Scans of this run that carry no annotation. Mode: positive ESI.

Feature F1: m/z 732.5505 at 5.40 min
732.5505 100%;
719.4996 26%;
715.5295 52%;
693.0367 43%;
686.9416 26%;
674.5422 34%;
650.1497 31%;
635.9517 29%;
617.0178 35%;
613.1754 27%;
589.8657 28%;
478.0798 28%;
466.8699 28%;
391.1194 28%;
389.2252 34%;
371.0447 26%;
365.1354 26%;
358.1299 27%;
337.1053 30%;
328.1575 31%;
284.1203 26%;
253.1074 27%;
244.9464 29%;
184.0709 29%;
156.1370 28%;
140.0698 33%;
117.0896 26%;
99.0769 33%

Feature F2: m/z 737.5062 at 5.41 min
737.5042 100%;
734.6761 1%;
731.6403 1%;
716.5315 1%;
713.3256 1%;
696.9938 1%;
654.6366 1%;
619.5710 1%;
606.7913 1%;
587.4312 1%;
577.2863 2%;
563.1737 1%;
549.9064 2%;
541.1304 2%;
527.1835 1%;
477.1610 1%;
439.0526 1%;
368.9796 1%;
344.9286 1%;
339.1087 1%;
316.1569 1%;
312.0357 1%;
309.0974 1%;
257.9629 1%;
201.9899 1%;
184.0765 1%;
176.9822 1%;
162.0756 1%

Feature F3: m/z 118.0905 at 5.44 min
118.1222 17%;
118.0864 100%

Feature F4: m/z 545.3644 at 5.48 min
545.3699 100%;
520.3038 6%;
501.1387 6%;
500.7753 7%;
482.7939 8%;
475.1658 8%;
458.1422 7%;
457.6853 8%;
447.0392 10%;
444.1744 7%;
434.1965 9%;
422.2637 10%;
416.2035 6%;
404.1059 7%;
345.2074 6%;
300.2833 6%;
296.9436 7%;
284.1678 6%;
280.9649 7%;
250.9408 6%;
237.1066 10%;
231.0896 9%;
201.1696 9%;
180.0773 7%;
170.1086 6%;
164.0070 6%;
162.1145 13%;
121.0267 8%

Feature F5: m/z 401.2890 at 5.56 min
401.2849 100%;
399.3175 35%;
391.0314 9%;
359.1773 6%;
358.0789 8%;
348.9824 8%;
345.9876 6%;
341.1160 6%;
338.1541 6%;
333.2911 6%;
328.7420 6%;
320.1306 6%;
289.9819 6%;
275.1527 14%;
267.0666 7%;
225.0935 7%;
200.1699 6%;
198.0131 6%;
177.0251 8%;
169.2216 8%;
164.0685 6%;
155.1390 6%;
133.0455 8%;
127.1147 10%;
124.0680 5%;
121.0897 5%;
116.0687 6%;
105.0243 7%

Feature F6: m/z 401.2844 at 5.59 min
401.2868 100%;
399.3073 42%;
399.2328 10%;
399.0789 7%;
384.8833 9%;
382.3294 6%;
381.2065 10%;
377.9982 6%;
356.1679 13%;
352.9456 11%;
350.8453 7%;
311.2082 8%;
299.2484 6%;
297.2012 9%;
285.9752 7%;
271.9784 5%;
264.2158 9%;
238.1438 6%;
229.2912 11%;
228.1921 8%;
218.9490 5%;
197.0174 8%;
133.0609 15%;
125.1013 7%;
97.0976 7%;
88.0412 12%;
86.0978 7%;
80.9453 6%

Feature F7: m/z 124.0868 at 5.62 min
124.0864 100%;
84.9646 7%

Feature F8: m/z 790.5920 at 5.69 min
769.5098 55%;
769.0822 40%;
765.1188 72%;
747.7694 49%;
710.5149 41%;
651.3578 64%;
624.4545 55%;
621.2495 41%;
595.3711 53%;
583.8941 51%;
576.8821 41%;
573.3236 45%;
479.2407 75%;
468.1241 41%;
465.2579 51%;
437.8949 51%;
417.9679 47%;
375.1321 60%;
350.2834 100%;
321.1270 40%;
291.2230 49%;
190.0383 45%;
189.1623 41%;
184.0744 49%;
173.1343 41%;
173.1169 45%;
152.0076 41%;
117.0903 55%

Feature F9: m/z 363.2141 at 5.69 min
363.2111 100%;
361.3985 21%;
355.2156 18%;
352.7406 37%;
347.2589 18%;
327.9716 22%;
326.8883 18%;
318.0583 31%;
305.0909 20%;
304.1440 23%;
278.1038 18%;
261.0285 18%;
259.0211 48%;
255.0750 40%;
252.1378 18%;
251.0821 33%;
239.1494 26%;
238.1509 25%;
217.1310 24%;
197.1298 20%;
176.9477 28%;
164.0779 53%;
163.0748 20%;
148.0831 32%;
116.0727 23%;
105.0336 22%;
97.9926 23%

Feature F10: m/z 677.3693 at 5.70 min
677.3746 100%;
675.3473 16%;
627.2160 8%;
622.0296 9%;
621.6359 9%;
611.0259 7%;
608.7263 9%;
578.5242 7%;
539.5243 7%;
538.5341 8%;
537.4913 11%;
515.3203 11%;
460.3519 8%;
441.7927 9%;
366.1398 35%;
365.2045 10%;
365.1344 81%;
365.0633 11%;
338.1106 8%;
337.1042 55%;
337.0344 7%;
323.9504 6%;
301.1073 6%;
278.2792 7%;
270.9299 7%;
239.2258 7%;
207.1207 7%;
189.0190 7%

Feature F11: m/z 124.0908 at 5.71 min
111.0202 90%;
84.0474 100%

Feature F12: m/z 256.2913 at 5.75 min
240.2652 50%;
231.1346 45%;
230.2503 58%;
222.0661 80%;
219.2094 100%;
215.0315 73%;
214.1154 78%;
211.0965 70%;
200.0762 58%;
182.9073 60%;
179.1094 58%;
175.1403 45%;
154.9380 45%;
139.0771 60%;
123.1161 40%;
119.0862 58%;
111.9641 60%;
102.9573 60%;
85.0984 53%;
85.0293 48%

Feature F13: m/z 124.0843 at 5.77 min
124.0863 100%;
113.9647 3%

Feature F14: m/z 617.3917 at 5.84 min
617.3851 100%;
540.0048 64%;
477.9908 31%;
475.9904 20%;
455.9926 25%;
415.9818 12%;
413.9809 28%;
393.9698 21%;
391.9759 28%;
373.9726 11%;
331.9554 26%;
329.9563 12%;
311.9435 15%;
290.9286 11%;
289.9441 22%;
288.9339 11%;
287.9523 16%;
274.9332 11%;
269.9390 23%;
267.9381 16%;
254.9220 13%;
248.9805 18%;
247.9327 23%;
246.9161 13%;
245.9358 34%;
212.9118 22%;
204.9731 13%;
125.9912 12%

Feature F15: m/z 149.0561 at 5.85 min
149.0600 100%;
130.0876 6%;
106.0239 5%;
105.0315 40%;
105.0023 6%

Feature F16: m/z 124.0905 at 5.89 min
124.0865 100%;
113.9648 3%

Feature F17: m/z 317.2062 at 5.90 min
317.2050 14%;
315.3043 3%;
315.2157 4%;
310.2859 3%;
297.2953 4%;
278.9504 5%;
260.1046 4%;
244.9681 4%;
237.9484 5%;
209.1400 5%;
150.0609 29%;
149.0600 100%;
145.0436 4%;
119.0181 4%;
106.0398 5%;
105.0311 24%

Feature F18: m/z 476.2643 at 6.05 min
474.3415 18%;
473.3085 18%;
473.2284 20%;
435.2198 17%;
433.2360 100%;
427.9627 21%;
415.2188 40%;
410.6953 21%;
349.9514 24%;
337.1990 17%;
331.2227 15%;
314.2718 25%;
313.2716 87%;
313.2411 33%;
298.9725 17%;
252.8968 15%;
239.2383 23%;
221.1533 16%;
203.1288 21%;
194.9987 36%;
176.9618 15%;
172.9523 18%;
164.9375 20%;
152.0103 15%;
145.9675 21%;
137.0629 19%;
129.0703 17%;
120.9665 21%

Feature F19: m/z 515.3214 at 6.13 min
515.3195 100%;
513.8060 4%;
513.3840 2%;
512.8083 2%;
460.9647 3%;
460.2717 2%;
460.2443 2%;
459.2497 22%;
433.2837 2%;
431.1392 2%;
365.0941 2%;
319.1070 2%;
314.2906 2%;
313.2784 4%;
313.2304 2%;
253.0698 2%;
251.0337 2%;
245.9170 2%;
239.2585 2%;
203.0553 2%;
185.0341 2%;
178.0530 2%;
177.1260 2%;
149.0108 2%;
146.9812 4%;
142.0270 2%;
105.1096 2%;
104.1080 15%

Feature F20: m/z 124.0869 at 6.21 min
124.0871 100%;
107.0546 3%

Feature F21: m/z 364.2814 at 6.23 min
364.2817 100%;
362.1830 4%;
345.2062 3%;
342.7534 4%;
317.1738 5%;
311.0457 3%;
303.2389 4%;
302.7122 5%;
297.0679 4%;
280.1150 4%;
276.8776 3%;
262.1152 5%;
190.0938 5%;
177.1113 4%;
123.0413 4%

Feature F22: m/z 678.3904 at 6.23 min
640.2857 4%;
613.3889 3%;
575.7314 3%;
539.5024 6%;
538.5226 18%;
537.5086 5%;
492.9357 4%;
461.0756 3%;
393.7077 3%;
366.1423 13%;
365.1371 27%;
364.2810 6%;
346.2358 3%;
339.1140 4%;
338.1092 31%;
337.1046 100%;
337.0419 7%;
152.1532 4%

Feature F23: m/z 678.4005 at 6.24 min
676.3926 7%;
633.3288 5%;
539.5279 4%;
538.5209 19%;
520.4849 5%;
461.0030 4%;
459.2610 6%;
441.7039 4%;
439.1288 5%;
373.2307 6%;
367.1355 5%;
366.1567 8%;
366.1306 8%;
365.1386 63%;
364.2777 7%;
341.1574 4%;
341.0963 5%;
338.1035 8%;
337.1072 100%;
336.2892 4%;
326.3079 4%;
308.2984 4%;
293.1515 6%;
247.2049 5%;
243.1080 6%;
179.0486 5%;
162.1190 7%;
139.1092 5%

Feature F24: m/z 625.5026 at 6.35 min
623.0309 25%;
622.0306 100%;
558.0244 3%;
540.0087 5%;
477.9906 3%;
393.9727 4%;
326.2404 8%;
325.2357 44%;
323.2578 24%;
322.2320 4%;
247.9348 5%;
245.9381 3%

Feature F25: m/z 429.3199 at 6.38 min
429.3195 100%;
427.2071 28%;
427.1226 6%;
426.3646 12%;
412.2636 6%;
409.2881 5%;
407.0588 5%;
391.2138 5%;
387.2018 6%;
387.1458 5%;
378.2339 7%;
377.1770 6%;
357.2339 12%;
355.1979 8%;
335.1864 5%;
314.2568 6%;
303.1915 18%;
301.0298 5%;
214.8338 5%;
208.8708 6%;
191.1379 5%;
183.0006 5%;
175.0216 7%;
173.1311 6%;
169.0224 5%;
137.1315 8%;
125.1009 7%;
121.1007 8%

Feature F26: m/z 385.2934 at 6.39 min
385.2909 100%;
383.3212 7%;
383.2765 4%;
381.9372 6%;
367.3365 11%;
361.2287 5%;
359.2251 6%;
355.3611 5%;
355.1860 5%;
344.1350 5%;
327.1743 7%;
326.2669 5%;
325.2387 5%;
325.1496 4%;
324.2575 6%;
323.2351 7%;
322.3177 6%;
309.1739 4%;
303.1881 5%;
235.0104 5%;
229.1517 4%;
199.1495 6%;
177.0901 5%;
176.9697 6%;
152.0598 4%;
137.0980 6%;
122.0562 8%;
81.0703 6%

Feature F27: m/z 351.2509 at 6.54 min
351.2531 100%;
349.2958 6%;
349.1861 12%;
349.1558 5%;
333.3088 16%;
321.6836 7%;
285.1823 6%;
267.1489 6%;
249.0939 5%;
223.1629 6%;
211.0774 6%;
204.0596 5%;
184.0757 7%;
177.0235 6%;
174.9924 6%;
151.0930 13%;
151.0425 5%;
144.1018 5%;
140.0754 5%;
139.0710 8%;
123.1143 8%;
89.0493 9%

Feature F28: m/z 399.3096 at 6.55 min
399.3140 100%;
397.2964 7%;
397.2500 4%;
365.1636 4%;
355.2121 3%;
344.2101 3%;
337.1029 6%;
333.9424 5%;
313.1148 5%;
311.3308 4%;
311.2297 3%;
309.1010 4%;
299.1401 4%;
269.1793 4%;
223.1231 4%;
215.0217 3%;
199.0686 4%;
197.9767 5%;
193.9516 3%;
172.9503 4%;
162.1118 4%;
148.0784 4%;
144.0981 3%;
135.0039 3%;
107.0487 5%;
95.0855 5%;
85.0286 22%;
85.0139 3%

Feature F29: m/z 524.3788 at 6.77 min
522.3520 24%;
522.0258 6%;
507.3651 6%;
487.3273 7%;
481.3087 8%;
465.1857 6%;
463.2458 9%;
396.9941 6%;
392.8900 6%;
389.3158 7%;
385.1917 6%;
378.2130 7%;
377.2572 7%;
343.2150 8%;
337.2730 7%;
293.1704 6%;
290.9999 7%;
289.1560 7%;
190.0672 7%;
185.0740 16%;
184.0736 100%;
168.0381 6%;
142.0281 7%;
124.9989 26%;
118.0342 6%;
116.8487 11%;
104.1066 11%;
95.0821 7%

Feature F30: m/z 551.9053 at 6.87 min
549.2018 38%;
545.8762 36%;
543.3835 38%;
534.3223 41%;
516.3192 36%;
514.3611 59%;
504.1945 48%;
499.2952 46%;
496.2897 39%;
486.1805 39%;
482.0834 43%;
462.2230 59%;
389.2474 46%;
358.2379 51%;
314.2056 54%;
289.1183 33%;
238.1243 43%;
233.1699 44%;
225.1434 34%;
195.9770 33%;
186.1240 100%;
184.0734 39%;
175.1403 52%;
167.9781 31%;
155.0933 51%;
118.0843 39%;
117.0952 38%;
109.1021 52%

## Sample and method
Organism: Homo sapiens
Acquired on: impact
Method: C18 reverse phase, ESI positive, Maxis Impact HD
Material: feces
Time: day 6
Extract: ethanol-water (9:1)
Clinical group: healthy
Study: Malawi Legume Study
Repository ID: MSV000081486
